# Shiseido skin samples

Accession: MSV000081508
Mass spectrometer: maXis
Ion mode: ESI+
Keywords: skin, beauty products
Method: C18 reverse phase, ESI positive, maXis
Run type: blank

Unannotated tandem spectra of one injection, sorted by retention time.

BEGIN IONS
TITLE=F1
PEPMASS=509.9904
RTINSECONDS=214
189.0431 15
234.9625 14
263.0446 14
331.8942 16
349.8398 24
359.1541 17
376.8058 13
415.8367 25
424.8605 23
425.8793 15
451.4850 33
455.8611 25
468.7845 12
476.8444 17
480.2938 14
498.4914 38
507.5021 100
507.9966 17
END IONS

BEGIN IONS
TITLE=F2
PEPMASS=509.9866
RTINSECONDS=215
95.0088 25
233.0645 27
275.1693 24
305.8307 25
341.9099 24
398.8456 34
430.8511 19
431.9500 41
445.5445 20
454.8072 24
454.9541 25
464.5006 40
494.5760 31
498.4988 34
499.0056 28
506.8154 20
507.4969 100
508.0018 22
END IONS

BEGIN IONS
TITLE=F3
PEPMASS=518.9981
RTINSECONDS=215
299.9223 10
309.1873 11
332.8875 11
341.9396 9
342.2303 12
345.9263 9
361.3909 11
363.0628 12
404.4798 11
406.9754 10
419.3708 10
435.1768 10
486.7675 9
498.4905 48
507.4955 100
507.9922 11
508.0204 11
508.4984 11
END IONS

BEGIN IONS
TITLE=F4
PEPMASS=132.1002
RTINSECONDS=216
86.0984 31
87.0462 16
113.9625 100
132.1014 77
END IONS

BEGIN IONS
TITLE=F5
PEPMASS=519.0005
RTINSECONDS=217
153.0038 30
229.9212 26
324.8651 20
340.8862 27
341.8818 17
365.9307 17
381.2964 23
389.7740 24
403.8164 27
435.3288 18
484.2983 38
484.8724 31
486.7691 44
498.5002 100
499.9942 21
501.8345 23
507.4980 63
508.0050 27
END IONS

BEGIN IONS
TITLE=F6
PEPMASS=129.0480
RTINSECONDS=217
98.6956 20
129.0504 100
END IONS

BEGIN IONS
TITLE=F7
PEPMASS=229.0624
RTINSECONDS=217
149.0453 23
188.0205 16
188.9723 10
198.8746 5
229.0661 100
END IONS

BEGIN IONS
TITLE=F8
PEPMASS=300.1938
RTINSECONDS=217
149.0420 28
193.9443 39
199.0084 27
206.8838 25
260.9177 15
262.9184 25
263.0915 5
280.9066 42
283.0620 27
283.1772 100
284.1855 27
END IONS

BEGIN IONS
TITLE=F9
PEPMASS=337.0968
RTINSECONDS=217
277.9184 100
292.9018 36
294.9135 58
312.8570 12
313.8969 31
314.8171 14
329.8915 83
335.1858 57
END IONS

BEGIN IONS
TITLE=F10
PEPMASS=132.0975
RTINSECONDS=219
86.0950 100
97.0286 34
106.9616 41
113.9685 35
114.0535 26
114.9764 26
115.9139 6
END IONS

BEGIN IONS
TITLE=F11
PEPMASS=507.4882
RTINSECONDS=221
217.0959 65
240.8910 58
271.0719 61
300.8802 62
342.3861 100
374.3175 80
375.8784 56
400.8598 61
407.8495 74
424.8355 69
465.3507 86
466.8006 76
472.7956 59
473.1555 85
481.8636 58
490.8223 100
497.3397 75
498.6535 66
END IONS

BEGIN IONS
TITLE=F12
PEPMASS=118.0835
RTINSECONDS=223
106.4983 19
114.9521 17
118.0842 100
END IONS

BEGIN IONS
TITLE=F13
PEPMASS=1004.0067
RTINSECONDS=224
157.0816 5
545.0813 4
609.2721 20
678.3680 11
678.7520 5
694.1876 14
740.6635 16
749.6921 15
766.1802 22
779.7503 12
802.1860 17
938.0597 18
943.9891 100
944.9903 23
945.9818 12
949.1718 13
958.2251 8
975.5765 24
END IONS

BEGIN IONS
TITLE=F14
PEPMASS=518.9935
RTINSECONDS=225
212.9194 28
247.9360 31
251.0779 25
319.9391 26
343.3255 30
357.2863 31
377.4653 23
383.9085 28
405.8462 38
411.4600 25
451.4797 35
461.3331 33
467.0015 28
498.4954 23
498.9872 27
507.4988 100
516.5053 54
517.0065 32
END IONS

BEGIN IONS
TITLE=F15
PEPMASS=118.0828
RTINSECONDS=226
100.0243 24
118.0860 100
END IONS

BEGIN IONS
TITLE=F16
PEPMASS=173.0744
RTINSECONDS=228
113.0417 20
156.9745 12
162.0868 17
173.0764 100
END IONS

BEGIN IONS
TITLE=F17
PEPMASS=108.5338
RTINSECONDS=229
95.0089 15
98.5117 100
99.5276 10
108.5361 16
END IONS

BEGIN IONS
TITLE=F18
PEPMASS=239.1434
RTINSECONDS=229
89.0561 88
95.0887 71
133.0888 51
181.0788 49
192.1422 100
220.9351 62
237.1541 47
END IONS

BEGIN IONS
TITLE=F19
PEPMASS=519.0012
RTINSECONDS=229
89.0584 23
173.0002 16
345.3103 13
355.8969 12
372.9224 12
407.9031 15
438.8865 14
446.8536 13
458.1901 12
493.3671 12
498.4928 19
499.6571 14
507.5013 100
507.9984 30
508.4959 12
513.7620 13
516.4973 13
517.0063 12
END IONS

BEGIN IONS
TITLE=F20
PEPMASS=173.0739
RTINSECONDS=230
138.9607 10
155.0656 7
173.0770 100
END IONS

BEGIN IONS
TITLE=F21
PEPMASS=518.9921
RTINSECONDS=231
168.9790 17
246.9157 15
299.9273 15
319.9396 29
395.8933 19
397.9627 18
424.4623 22
439.4250 16
456.8425 30
459.3289 22
460.4923 19
480.4645 15
492.9356 18
493.9861 18
498.4739 16
498.9659 15
507.5010 100
516.5079 17
END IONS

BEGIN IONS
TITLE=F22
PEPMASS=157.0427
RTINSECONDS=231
102.9671 64
124.9781 100
135.9725 57
END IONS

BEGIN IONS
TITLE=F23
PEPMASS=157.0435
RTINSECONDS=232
133.9735 41
152.9840 11
157.0448 100
END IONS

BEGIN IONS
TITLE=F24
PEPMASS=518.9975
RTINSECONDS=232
154.0283 20
208.0703 21
229.9131 21
233.0812 28
273.8781 18
332.8395 18
337.8876 20
422.3354 18
426.8496 21
432.9284 17
442.4857 24
469.4643 29
475.8487 21
498.4912 44
499.0030 30
507.4482 22
507.4886 100
516.4847 47
END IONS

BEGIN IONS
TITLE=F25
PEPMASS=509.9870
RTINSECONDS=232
289.8321 16
299.8163 18
327.9208 22
334.7444 23
337.0504 16
395.4800 17
411.7763 23
423.3748 29
437.3503 26
444.8239 21
455.3383 18
461.0049 26
469.9897 27
492.7703 22
498.4899 84
498.6519 28
507.4522 17
507.4946 100
END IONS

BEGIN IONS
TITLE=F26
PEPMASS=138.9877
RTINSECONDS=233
84.9585 63
102.9714 39
120.9792 58
138.9899 100
END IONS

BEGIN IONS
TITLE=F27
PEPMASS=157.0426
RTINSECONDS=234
124.9740 77
133.9759 100
142.9827 51
END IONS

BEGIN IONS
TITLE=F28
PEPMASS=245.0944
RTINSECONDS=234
226.1702 50
230.9280 100
END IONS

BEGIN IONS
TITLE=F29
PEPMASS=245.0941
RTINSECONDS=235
103.0335 49
204.0521 76
206.0161 92
226.9556 100
END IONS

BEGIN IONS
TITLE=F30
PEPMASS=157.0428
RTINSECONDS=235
97.9976 13
106.9646 15
109.0312 9
117.0399 11
132.9723 6
157.0464 100
END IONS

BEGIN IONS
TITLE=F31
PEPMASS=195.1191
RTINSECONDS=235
107.0713 19
133.0953 23
135.0459 11
140.9621 14
149.0366 15
175.9940 10
176.9783 100
195.1201 73
END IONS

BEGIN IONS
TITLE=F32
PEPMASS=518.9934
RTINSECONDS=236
95.0105 43
362.9770 19
368.8240 27
394.8528 23
416.8785 34
419.4868 24
429.9295 24
438.8769 21
441.3014 23
441.9431 31
482.3302 32
484.7905 24
486.1576 25
498.5006 43
499.2550 20
502.8252 26
507.4959 100
518.9904 20
END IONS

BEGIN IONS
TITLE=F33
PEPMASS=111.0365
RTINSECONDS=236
74.9714 98
86.9587 55
87.0034 32
99.0157 91
99.9011 22
109.0345 100
END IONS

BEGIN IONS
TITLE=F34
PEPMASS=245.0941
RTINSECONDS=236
187.0109 9
245.0971 100
END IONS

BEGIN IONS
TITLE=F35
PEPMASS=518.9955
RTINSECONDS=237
99.9869 23
183.1050 17
229.9203 20
318.9185 16
387.0400 18
399.8408 27
431.9415 17
433.9412 19
437.3040 27
442.4916 16
463.4874 18
474.8714 17
489.4840 29
494.9439 26
498.9892 18
507.4980 100
507.6723 21
516.5009 29
END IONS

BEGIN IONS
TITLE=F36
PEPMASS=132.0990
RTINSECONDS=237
86.0945 50
87.0438 23
87.1000 29
90.9460 21
113.9661 50
124.9740 25
132.0990 100
END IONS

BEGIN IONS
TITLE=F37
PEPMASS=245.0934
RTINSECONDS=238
124.0818 3
167.9044 8
175.9306 9
176.1012 7
199.9342 4
227.9411 6
232.9292 2
235.0534 10
245.0966 100
END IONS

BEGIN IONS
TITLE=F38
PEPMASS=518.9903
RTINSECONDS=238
95.0094 13
249.9848 16
302.3482 10
318.8138 10
330.3815 18
348.3037 16
395.4820 11
395.8964 13
404.4941 17
420.3698 10
431.9507 11
436.8833 23
460.5038 14
483.0705 12
497.7180 15
498.9850 12
507.5032 100
510.1129 15
END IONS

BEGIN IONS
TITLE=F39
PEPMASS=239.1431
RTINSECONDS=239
88.9524 23
101.0573 24
133.0906 17
156.9925 22
177.1087 45
195.1340 18
195.2167 5
199.0052 17
219.0778 20
223.1155 37
223.1477 19
239.1469 100
END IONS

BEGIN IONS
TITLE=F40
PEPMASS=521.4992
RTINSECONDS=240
204.9924 28
349.9124 31
349.9695 33
360.8008 29
395.4750 23
396.8485 58
404.1395 27
408.3580 26
451.4838 38
453.9466 26
480.9993 26
498.9943 73
499.9773 28
500.9957 47
507.4891 100
511.0340 27
516.4988 37
518.4951 24
END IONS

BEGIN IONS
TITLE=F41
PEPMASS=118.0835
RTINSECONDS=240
118.0859 100
END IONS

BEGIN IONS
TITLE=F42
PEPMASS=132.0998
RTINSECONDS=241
86.0980 25
89.0588 14
100.0211 22
113.9623 22
132.1019 100
END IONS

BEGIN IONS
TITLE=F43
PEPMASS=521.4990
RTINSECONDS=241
133.9684 25
223.8866 28
317.0620 25
323.8071 30
345.8338 37
387.3928 31
395.4772 28
399.8260 24
439.9152 27
441.4912 28
451.4952 29
486.9993 34
489.4933 27
498.4820 31
498.9937 36
507.4922 100
507.8372 33
508.1617 40
END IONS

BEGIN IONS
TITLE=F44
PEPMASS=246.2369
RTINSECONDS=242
127.0373 77
167.1377 20
222.9621 58
224.9881 100
226.9498 86
229.9939 76
END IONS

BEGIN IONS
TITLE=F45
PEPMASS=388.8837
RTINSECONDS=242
181.0093 39
270.9130 61
283.8939 40
314.8308 36
316.8474 47
316.8815 66
326.8507 39
332.8748 43
334.8703 70
339.8777 45
344.8666 59
352.9194 50
369.8875 41
370.8812 100
371.3891 39
371.8712 52
382.0349 45
386.9225 37
END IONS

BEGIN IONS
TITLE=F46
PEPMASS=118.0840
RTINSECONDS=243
100.0235 31
118.0852 100
END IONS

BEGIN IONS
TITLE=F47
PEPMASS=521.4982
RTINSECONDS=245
202.1055 24
235.9084 33
271.9210 22
361.0288 26
369.8633 21
382.7646 22
397.8969 30
433.8361 24
439.7876 23
441.8115 28
451.4891 28
451.8578 21
490.0655 22
498.4796 43
507.5022 100
508.0003 38
517.0199 24
519.5039 32
END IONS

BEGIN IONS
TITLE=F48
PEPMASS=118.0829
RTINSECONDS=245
82.0145 8
100.0206 37
101.0221 12
118.0866 100
END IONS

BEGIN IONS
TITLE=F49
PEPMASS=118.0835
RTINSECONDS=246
99.9477 12
118.0855 100
END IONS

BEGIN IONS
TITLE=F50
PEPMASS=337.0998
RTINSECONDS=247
214.9234 30
223.0044 9
264.9921 26
273.9374 7
275.0403 23
277.9959 14
294.3103 11
308.9105 15
317.9924 33
337.1013 100
END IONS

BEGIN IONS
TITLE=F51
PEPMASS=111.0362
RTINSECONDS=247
74.9431 31
74.9783 27
77.9478 6
87.0034 35
88.0222 71
88.8883 14
91.0269 28
91.8925 7
96.0118 67
97.0275 34
98.9576 10
99.0119 100
105.0016 36
END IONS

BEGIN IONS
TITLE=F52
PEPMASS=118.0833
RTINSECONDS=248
80.9641 3
106.5353 6
118.0856 100
END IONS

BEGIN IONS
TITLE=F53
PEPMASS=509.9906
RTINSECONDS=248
257.9337 16
270.8846 22
306.8701 17
306.9967 19
331.9875 15
359.8516 29
387.4242 17
395.9925 43
453.2847 15
456.5437 18
458.8171 18
488.9595 17
490.0156 19
491.1394 18
498.4932 100
499.4898 54
507.5041 100
508.0017 23
END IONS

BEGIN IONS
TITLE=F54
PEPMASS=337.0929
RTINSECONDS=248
109.1043 63
112.1225 56
135.1083 23
240.9067 100
254.8503 75
272.0539 78
277.1260 90
284.9084 51
293.8622 10
296.8665 84
320.9685 60
330.3787 18
335.1717 52
END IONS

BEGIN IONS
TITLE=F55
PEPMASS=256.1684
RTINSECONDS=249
103.0726 11
108.0427 11
133.0826 32
170.9168 11
179.0233 11
208.9104 15
236.9451 9
239.1478 100
239.2431 13
242.7970 6
END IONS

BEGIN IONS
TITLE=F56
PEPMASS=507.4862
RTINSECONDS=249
186.9919 37
309.1313 45
310.8349 32
314.8455 47
329.9831 39
338.8801 58
344.3589 39
359.8712 38
395.9016 32
408.8741 40
418.7917 56
440.4858 32
441.0628 37
456.4254 42
474.8445 36
477.8361 44
498.4940 93
498.5097 100
END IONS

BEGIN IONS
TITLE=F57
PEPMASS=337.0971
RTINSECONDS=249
244.8431 14
251.1247 60
259.8928 11
266.8909 100
267.8764 50
284.8632 79
297.9262 40
306.8974 59
310.9135 66
321.2593 40
334.9026 61
END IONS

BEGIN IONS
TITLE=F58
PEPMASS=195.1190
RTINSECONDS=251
101.0603 33
133.0832 19
135.0376 22
136.0743 34
172.9757 23
176.9763 34
177.1138 54
178.9818 23
195.1193 100
END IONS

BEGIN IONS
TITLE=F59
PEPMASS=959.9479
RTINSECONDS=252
121.0812 75
156.0473 92
309.1024 90
413.0620 66
531.7540 41
566.7416 64
573.3357 65
624.7048 100
625.6673 82
686.8748 48
721.1981 92
803.0677 59
876.6187 68
898.7326 90
908.5861 61
923.0343 40
943.9842 77
957.9603 23
END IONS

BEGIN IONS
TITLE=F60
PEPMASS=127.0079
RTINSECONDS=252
99.0024 18
107.0192 100
108.9595 84
END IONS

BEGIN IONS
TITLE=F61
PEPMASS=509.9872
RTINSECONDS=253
245.9406 10
263.8873 19
311.0035 13
320.9170 14
331.6524 20
373.7957 16
383.8541 14
395.4777 17
411.9390 14
416.8622 16
431.0079 11
442.4905 15
451.9964 15
455.0151 12
460.9979 13
498.4980 20
499.1432 11
507.5010 100
END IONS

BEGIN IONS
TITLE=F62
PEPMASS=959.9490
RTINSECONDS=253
240.8693 81
437.8471 100
562.9568 88
628.0322 71
663.6625 73
693.9377 57
722.7430 60
796.0258 64
813.7606 53
845.5919 91
879.6164 29
917.9149 44
942.8579 62
958.0211 56
END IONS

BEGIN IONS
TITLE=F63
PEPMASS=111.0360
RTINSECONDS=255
88.0269 60
97.0255 100
100.0307 60
END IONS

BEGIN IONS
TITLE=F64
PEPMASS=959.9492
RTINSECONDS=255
372.9968 15
452.9499 61
592.7678 91
637.2360 14
661.1849 38
727.8048 33
773.6819 25
782.2650 72
785.2026 49
808.6682 64
824.6001 38
825.9736 31
860.7690 88
903.5464 100
END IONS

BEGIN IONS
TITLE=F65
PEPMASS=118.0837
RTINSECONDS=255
106.2713 4
115.5020 16
118.0863 100
END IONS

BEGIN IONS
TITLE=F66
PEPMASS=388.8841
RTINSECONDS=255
231.0883 45
258.8770 32
274.9059 28
290.8966 39
313.3302 45
314.8416 37
319.2200 32
320.8778 31
336.8989 37
339.8638 41
348.9703 32
352.8426 36
352.8721 41
359.2467 48
360.2646 42
364.8528 35
368.8821 37
370.8865 100
END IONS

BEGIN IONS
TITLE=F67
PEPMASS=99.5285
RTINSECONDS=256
80.9937 32
88.0211 100
97.0075 46
97.0286 36
END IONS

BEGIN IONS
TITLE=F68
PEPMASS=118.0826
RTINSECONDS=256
100.0727 100
105.5148 35
END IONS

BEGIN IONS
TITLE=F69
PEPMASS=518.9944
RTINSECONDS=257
150.9693 16
184.9355 28
330.2408 21
342.9298 19
350.9794 15
369.7733 23
370.9723 16
377.8825 18
442.4814 20
458.0095 16
459.3068 21
488.4761 27
498.4822 32
503.2986 16
504.0006 24
507.4929 100
508.5186 19
510.5016 17
END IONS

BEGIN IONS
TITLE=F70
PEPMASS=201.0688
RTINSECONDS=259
179.9740 9
182.9824 8
197.9886 7
201.0723 100
END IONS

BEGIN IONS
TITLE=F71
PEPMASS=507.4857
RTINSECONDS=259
229.9310 100
323.3741 39
325.3310 32
347.8871 38
373.9322 33
412.8498 31
424.4815 50
426.8124 33
428.8517 41
448.8457 41
451.4861 57
479.1458 38
486.2741 43
486.7988 31
488.3367 60
488.8111 41
498.4838 54
499.5153 60
END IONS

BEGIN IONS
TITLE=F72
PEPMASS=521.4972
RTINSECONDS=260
247.9388 27
253.9031 35
321.8227 27
321.8357 28
339.9788 23
356.3316 28
366.7811 27
393.8107 22
395.4774 24
431.7418 27
454.9575 28
497.8129 27
498.5059 66
500.8856 26
507.4922 100
507.9839 23
510.0017 38
518.9930 25
END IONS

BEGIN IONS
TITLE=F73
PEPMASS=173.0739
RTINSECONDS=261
97.9552 13
106.0284 12
106.9621 16
109.0988 11
115.9562 20
133.9833 19
142.9841 4
156.9460 8
167.9477 15
173.0774 100
END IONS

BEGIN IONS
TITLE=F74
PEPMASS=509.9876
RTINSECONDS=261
97.0986 27
227.9179 23
290.3503 38
321.9393 25
339.0320 22
360.7754 29
378.8265 33
395.4719 32
415.9026 25
450.7875 24
455.8022 23
480.4836 32
481.0790 29
482.4807 22
490.0535 39
498.4955 57
498.9962 67
507.4977 100
END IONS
